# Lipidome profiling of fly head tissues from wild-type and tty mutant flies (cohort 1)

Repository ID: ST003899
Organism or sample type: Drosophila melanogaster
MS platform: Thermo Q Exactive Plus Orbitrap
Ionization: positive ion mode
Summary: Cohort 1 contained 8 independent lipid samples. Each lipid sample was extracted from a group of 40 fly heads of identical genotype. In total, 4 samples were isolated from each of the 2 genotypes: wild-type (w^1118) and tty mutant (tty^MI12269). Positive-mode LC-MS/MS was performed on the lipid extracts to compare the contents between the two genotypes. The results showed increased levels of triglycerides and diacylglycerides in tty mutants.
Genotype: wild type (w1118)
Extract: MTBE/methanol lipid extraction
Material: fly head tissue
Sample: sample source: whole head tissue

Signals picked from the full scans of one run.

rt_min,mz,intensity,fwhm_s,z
10.17,972.481,4.3e5,7,2
10.18,659.788,2.2e5,9,1
10.18,696.378,2.1e5,12,1
10.18,698.366,2.0e5,11,1
10.18,369.161,1.0e5,12,1
10.18,525.160,8.7e4,4,1
10.18,670.824,7.1e4,11,2
10.18,340.285,6.1e4,13,-
10.19,852.354,3.1e5,15,-
10.19,634.408,1.6e5,17,-
10.19,353.187,1.4e5,9,1
10.19,330.198,1.1e5,13,-
10.19,645.819,1.1e5,7,2
10.19,977.436,1.0e5,7,2
10.19,581.243,9.4e4,12,1
10.19,331.205,8.8e4,9,1
10.19,658.313,7.9e4,7,-
10.19,854.360,6.4e4,12,-
10.19,717.246,5.2e4,5,1
10.20,695.358,1.5e5,12,1
10.20,515.457,6.1e4,40,-
10.20,338.277,5.8e4,17,-
10.21,515.351,2.1e5,11,1
10.21,300.290,1.4e5,12,-
10.21,1013.564,6.6e4,8,1
10.21,741.289,6.2e4,7,-
10.21,978.440,5.8e4,8,-
10.22,377.266,5.2e5,18,1
10.22,676.264,2.7e5,12,-
10.22,309.276,2.7e5,13,1
10.22,335.222,1.2e5,20,1
10.22,975.962,8.6e4,8,-
10.22,301.293,5.8e4,11,-
10.23,697.363,4.7e5,12,-
10.23,853.357,1.8e5,16,-
10.23,427.389,7.8e4,11,-
10.23,494.324,6.3e4,6,-
10.23,752.441,5.0e4,12,-
10.24,537.333,1.2e5,12,1
10.24,304.321,1.1e5,11,1
10.24,744.264,8.4e4,13,-
10.24,562.374,8.3e4,11,-
10.24,712.401,6.4e4,12,-
10.24,385.288,5.9e4,12,-
10.24,690.469,5.2e4,15,-
10.24,393.240,6.0e4,20,-
10.26,934.357,5.9e4,13,-
10.26,581.225,5.0e4,2,-
10.27,442.389,6.2e4,16,-
10.27,383.352,5.2e4,18,-
10.28,408.368,1.6e5,15,1
10.29,376.342,1.3e5,15,-
10.29,452.322,9.0e4,22,-
10.29,525.164,5.3e4,4,-
10.30,530.457,1.0e5,13,1
10.30,330.300,9.2e4,20,-
10.31,505.473,2.3e5,17,1
10.31,546.353,9.9e4,13,-
10.31,892.561,5.8e4,8,1
10.33,383.331,9.2e4,19,1
10.33,474.394,7.1e4,16,1
10.34,411.326,3.9e5,23,1
10.34,451.318,2.4e5,22,-
10.34,669.332,8.0e4,12,-
10.35,443.352,3.4e5,12,1
10.35,311.164,5.6e4,10,-
10.36,499.339,2.5e5,12,-
10.36,516.441,1.0e5,16,-
10.36,375.310,5.7e4,12,-
10.37,505.464,5.6e4,16,-
10.37,305.248,1.2e5,15,-
10.39,425.341,6.7e4,12,1
10.40,500.343,7.3e4,13,-
10.40,494.173,6.1e4,10,-
10.40,464.313,5.2e4,9,-
10.41,371.101,6.8e4,13,-
10.41,648.424,6.4e4,14,1
10.42,526.288,1.9e5,12,-
10.42,326.305,1.4e5,12,-
10.43,408.360,6.7e4,12,-
10.43,394.345,8.5e4,11,1
10.43,332.280,7.2e4,15,-
10.44,445.331,1.6e5,15,-
10.44,442.417,6.8e4,10,-
10.44,347.316,5.1e4,22,-
10.46,474.322,5.3e4,12,-
10.52,708.415,6.6e4,14,1
10.53,541.367,4.3e5,11,1
10.53,367.336,1.5e5,25,-
10.53,666.368,5.5e4,13,1
10.54,563.349,2.1e5,12,1
10.54,467.313,1.5e5,14,1
10.54,320.258,5.3e4,12,-
10.56,462.357,1.3e5,12,1
10.56,323.196,1.1e5,10,-
10.56,411.304,1.1e5,11,-
10.56,317.188,1.1e5,10,-
10.56,722.431,7.2e4,13,1
10.56,332.288,2.7e5,12,1
10.56,348.275,1.5e5,13,1
10.56,374.307,6.2e4,14,-
10.58,304.261,3.7e5,15,1
10.58,327.337,1.1e5,15,-
10.58,628.195,6.9e4,11,1
10.58,643.292,6.1e4,14,-
10.59,348.311,4.9e5,12,1
10.59,622.314,2.3e5,13,-
10.59,344.173,1.2e5,11,1
10.59,313.159,6.1e4,10,-
10.60,329.190,9.0e4,10,-
10.60,508.340,7.9e4,13,1
10.61,361.180,4.6e5,10,-
10.61,383.162,1.2e5,12,1
10.62,343.169,4.8e5,11,-
10.62,395.331,4.1e5,12,1
10.62,349.237,2.3e5,13,1
10.62,443.316,2.1e5,11,-
10.62,377.320,1.5e5,13,1
10.62,399.136,9.5e4,10,1
10.62,431.352,9.4e4,13,1
10.62,331.169,8.2e4,10,1
10.62,369.240,7.5e4,13,-
10.62,436.342,5.4e4,15,1
10.62,452.295,5.1e4,11,-
10.63,362.183,1.2e5,11,1
10.63,309.164,1.0e5,10,-
10.63,654.368,5.5e4,11,-
10.64,444.319,6.4e4,11,-
10.67,375.305,1.1e5,43,-
10.68,340.293,1.0e5,18,-
10.70,303.289,1.8e5,13,1
10.71,320.316,8.7e4,13,1
10.71,314.305,8.2e4,19,1
10.72,404.159,6.9e4,11,1
10.73,309.279,1.2e5,15,1
10.73,554.382,6.7e4,16,1
10.74,339.289,3.9e5,18,-
10.74,379.336,2.5e5,26,-
10.74,427.321,2.3e5,34,-
10.74,358.332,5.6e4,26,-
10.75,400.323,6.4e4,10,-
10.75,365.347,5.3e4,12,-
10.77,517.473,3.9e5,26,1
10.77,364.344,2.5e5,11,-
10.77,381.370,2.3e5,12,1
10.77,636.424,1.1e5,16,1
10.77,428.324,7.6e4,26,-
10.78,374.327,5.6e5,11,1
10.78,386.326,2.4e5,11,1
10.78,402.358,7.8e4,16,1
10.78,395.256,5.4e4,13,1
10.78,323.256,5.2e4,11,-
10.79,368.425,8.6e4,13,1
10.79,425.305,7.6e4,12,1
10.79,346.332,6.6e4,29,1
10.80,464.126,5.3e4,12,1
10.82,326.305,1.5e5,11,1
10.82,380.339,8.1e4,26,-
10.84,424.415,5.7e4,11,1
10.85,490.327,5.3e5,12,1
10.86,571.429,5.9e4,8,2
10.87,387.304,1.2e5,12,-
10.87,308.295,7.2e4,15,-
10.87,337.271,6.6e4,18,1
10.88,517.367,4.2e5,11,1
10.88,539.349,2.4e5,11,1
10.88,512.309,1.4e5,12,-
10.88,381.352,1.3e5,24,1
10.88,362.326,5.3e4,20,-
10.88,345.300,9.8e4,13,1
10.89,367.282,8.4e4,15,-
10.89,346.295,6.0e4,26,-
10.90,424.282,1.1e5,10,1
10.90,488.451,1.0e5,11,-
10.94,361.331,7.4e4,14,1
10.94,487.447,3.6e5,11,-
10.94,323.295,1.5e5,15,1
10.94,355.284,7.0e4,13,1
10.95,327.326,9.3e4,16,-
10.95,386.399,6.8e4,11,-
10.95,482.421,5.7e4,17,1
10.96,378.358,6.6e4,17,-
11.00,580.398,9.0e4,14,-
11.03,605.452,6.1e4,10,1
11.04,533.504,1.5e5,15,1
11.04,319.203,1.5e5,13,1
11.04,337.167,1.2e5,11,-
11.06,413.320,1.5e5,11,1
11.07,325.211,4.1e5,13,1
11.07,565.365,3.1e5,13,1
11.07,360.311,1.8e5,11,-
11.07,724.410,1.5e5,9,-
11.07,379.216,7.2e4,13,-
11.07,395.388,5.9e4,16,-
11.07,512.395,5.6e4,11,1
11.07,401.198,5.4e4,13,-
11.07,630.487,5.1e4,12,1
11.07,328.321,1.9e5,13,1
11.07,443.352,1.1e5,11,-
11.08,330.113,1.1e5,10,-
11.08,301.293,6.7e4,10,-
11.09,572.353,6.7e4,11,-
11.09,354.270,6.3e4,17,-
11.10,441.219,1.3e5,11,1
11.10,300.290,1.2e5,12,-
11.10,337.307,1.0e5,13,1
11.11,464.295,2.6e5,11,1
11.11,305.245,9.4e4,10,1
11.12,436.264,8.0e4,11,1
11.14,459.347,8.5e4,16,1
11.14,506.342,8.0e4,12,1
11.15,568.192,5.1e4,11,1
11.16,411.326,4.8e5,31,1
11.16,498.431,7.4e4,10,-
11.16,365.320,7.4e4,10,1
11.16,314.277,6.7e4,19,-
11.16,317.305,6.0e4,12,-
11.16,512.447,5.2e4,12,1
11.17,487.447,3.6e5,11,1
11.17,393.315,2.7e5,24,1
11.17,350.305,1.3e5,11,1
11.18,360.347,1.9e5,16,1
11.18,470.421,6.7e4,15,1
11.18,441.300,5.3e4,14,-
11.18,702.214,5.1e4,12,-
11.19,417.369,1.1e5,11,1
11.19,459.416,1.1e5,12,-
11.19,341.269,8.0e4,11,1
11.20,539.295,5.4e4,17,1
11.20,436.400,1.0e5,15,-
11.23,365.302,5.5e4,31,-
11.26,510.356,1.5e5,11,-
11.26,347.371,6.3e4,13,-
11.27,351.323,4.6e5,13,-
11.27,622.444,2.2e5,17,1
11.28,374.326,1.4e5,15,1
11.28,423.344,7.7e4,14,1
11.29,379.368,6.4e4,13,-
11.30,352.327,1.0e5,13,-
11.31,923.323,2.9e5,11,-
11.31,925.330,5.6e4,11,-
11.32,346.368,2.6e5,14,-
11.32,693.455,8.0e4,14,-
11.32,992.328,6.6e4,5,1
11.32,944.444,5.8e4,11,1
11.32,417.336,5.1e4,17,-
11.33,958.457,2.2e5,9,1
11.33,434.376,1.3e5,10,1
11.33,375.304,2.7e5,15,1
11.33,924.327,1.7e5,12,-
11.33,486.370,6.8e4,10,-
11.33,400.415,5.9e4,6,-
11.34,916.410,2.6e5,11,1
11.34,315.232,1.5e5,11,1
11.34,371.307,1.2e5,11,1
11.34,399.265,7.2e4,12,1
11.34,500.386,6.1e4,11,-
11.34,399.326,6.0e4,15,1
11.34,418.389,5.6e4,17,-
11.35,406.344,4.8e5,11,1
11.35,904.872,4.0e5,8,2
11.35,335.331,2.5e5,12,1
11.35,907.851,2.3e5,7,1
11.35,383.352,2.1e5,14,1
11.35,688.499,1.8e5,12,1
11.35,317.320,1.3e5,11,1
11.35,582.413,1.3e5,14,-
11.35,943.421,1.2e5,8,1
11.35,356.292,1.2e5,15,-
11.35,365.341,7.7e4,20,-
11.35,989.498,6.2e4,11,-
11.35,434.327,5.4e4,23,-
11.36,389.318,5.6e5,12,1
11.36,902.896,5.0e5,9,-
11.36,411.300,2.3e5,12,1
11.36,306.277,1.1e5,16,1
11.36,526.410,1.0e5,15,1
11.36,415.273,6.9e4,12,-
11.36,830.481,6.6e4,22,1
11.36,467.409,6.1e4,17,1
11.37,309.315,5.1e4,63,-
11.39,343.284,2.0e5,12,1
11.39,903.899,1.4e5,8,-
11.39,906.377,1.1e5,8,-
11.39,365.266,8.9e4,12,-
11.40,363.228,6.1e4,86,-
11.41,355.216,1.1e5,11,-
11.42,365.136,2.0e5,24,1
11.42,375.157,9.5e4,20,-
11.42,569.435,6.7e4,13,-
11.42,302.215,6.6e4,13,-
11.42,337.310,5.6e4,27,-
11.43,337.104,1.9e5,20,-
11.43,342.308,1.7e5,13,-
11.43,355.368,1.4e5,13,-
11.43,371.101,1.2e5,11,1
11.43,433.282,6.3e4,11,-
11.44,402.338,4.3e5,9,1
11.44,478.178,3.2e5,12,1
11.44,407.294,1.8e5,10,1
11.44,580.397,1.0e5,12,1
11.44,335.255,9.4e4,10,1
11.44,433.246,5.1e4,10,-
11.46,446.363,4.2e5,11,1
11.46,377.345,2.7e5,11,1
11.46,392.373,9.1e4,12,-
11.46,554.405,7.6e4,11,-
11.47,451.318,2.7e5,13,1
11.47,382.301,2.4e5,12,-
11.47,397.271,7.9e4,13,-
11.48,502.410,7.3e4,16,-
11.49,545.504,3.0e5,13,1
11.49,437.287,2.5e5,10,1
11.49,401.342,1.2e5,17,1
11.49,355.284,1.1e5,10,-
11.49,450.279,1.1e5,35,1
11.49,474.394,8.3e4,11,1
11.49,413.341,7.0e4,15,-
11.49,433.253,5.0e4,9,-
11.50,301.211,3.4e5,13,-
11.50,311.306,2.7e5,12,1
11.50,429.336,2.1e5,17,1
11.50,460.363,1.8e5,11,-
11.50,339.326,1.1e5,46,-
11.50,404.373,9.5e4,12,-
11.50,425.305,9.2e4,12,1
11.50,452.870,6.2e4,21,-
11.51,365.314,8.0e4,9,-
11.54,377.320,5.7e5,12,1
11.54,672.504,1.0e5,17,-
11.54,924.544,5.1e4,18,1
11.55,648.460,2.1e5,16,-
11.55,313.180,1.0e5,11,-
11.55,369.242,8.7e4,11,-
11.56,822.513,1.6e5,13,1
11.56,551.425,9.4e4,12,1
11.56,827.469,7.3e4,12,1
11.56,736.536,5.1e4,16,1
11.57,327.227,2.9e5,8,1
11.57,855.502,2.4e5,11,1
11.57,874.534,1.5e5,12,1
11.57,545.456,8.1e4,16,1
11.57,538.145,7.7e4,13,1
11.57,327.174,6.6e4,18,-
11.58,899.466,8.7e4,6,1
11.58,554.342,5.3e4,17,-
11.58,877.484,3.3e5,10,1
11.58,443.352,5.1e4,12,-
11.59,873.532,4.6e5,12,-
11.59,351.287,3.8e5,10,-
11.59,486.443,1.3e5,12,1
11.59,588.447,9.3e4,14,-
11.59,331.320,7.4e4,11,-
11.63,608.428,1.2e5,15,-
11.63,342.337,9.7e4,33,1
11.63,649.463,8.9e4,16,-
11.63,352.290,8.0e4,10,-
11.63,320.303,6.8e4,9,-
11.64,357.300,1.3e5,21,-
11.65,356.279,5.1e5,11,1
11.65,315.229,3.8e5,9,1
11.65,595.472,3.5e5,15,-
11.65,353.341,2.3e5,15,-
11.65,436.399,7.7e4,11,-
11.65,608.555,7.7e4,11,-
11.65,840.418,5.0e4,7,-
11.66,381.384,3.9e5,11,1
11.66,423.289,5.1e4,10,-
11.67,497.379,1.5e5,12,-
11.67,824.947,7.9e4,10,-
11.67,386.363,5.9e4,39,-
11.67,374.282,5.8e4,13,-
11.68,545.398,2.8e5,10,1
11.68,319.299,2.7e5,12,-
11.68,510.452,2.2e5,13,1
11.68,730.465,1.9e5,13,1
11.68,596.475,1.8e5,15,-
11.68,818.438,1.7e5,13,1
11.68,607.552,1.7e5,11,-
11.68,805.486,1.1e5,13,1
11.68,415.335,6.2e4,11,-
11.69,783.490,3.8e5,13,-
11.69,311.179,3.6e5,10,1
11.69,798.512,2.5e5,15,1
11.69,414.430,2.0e5,12,1
11.69,351.326,1.4e5,16,-
11.69,629.534,9.6e4,10,-
11.69,328.206,9.2e4,12,-
11.69,453.373,7.0e4,9,-
11.69,774.565,5.4e4,34,-
11.70,367.368,7.8e4,11,-
11.70,354.345,5.6e4,10,-
11.70,363.302,5.0e4,17,-
11.71,846.427,6.1e4,13,1
11.71,875.465,5.6e4,9,-
11.71,776.232,5.0e4,9,1
11.71,496.376,5.0e5,12,-
11.71,824.445,4.9e5,13,1
11.71,571.472,3.8e5,15,-
11.71,831.502,3.5e5,11,1
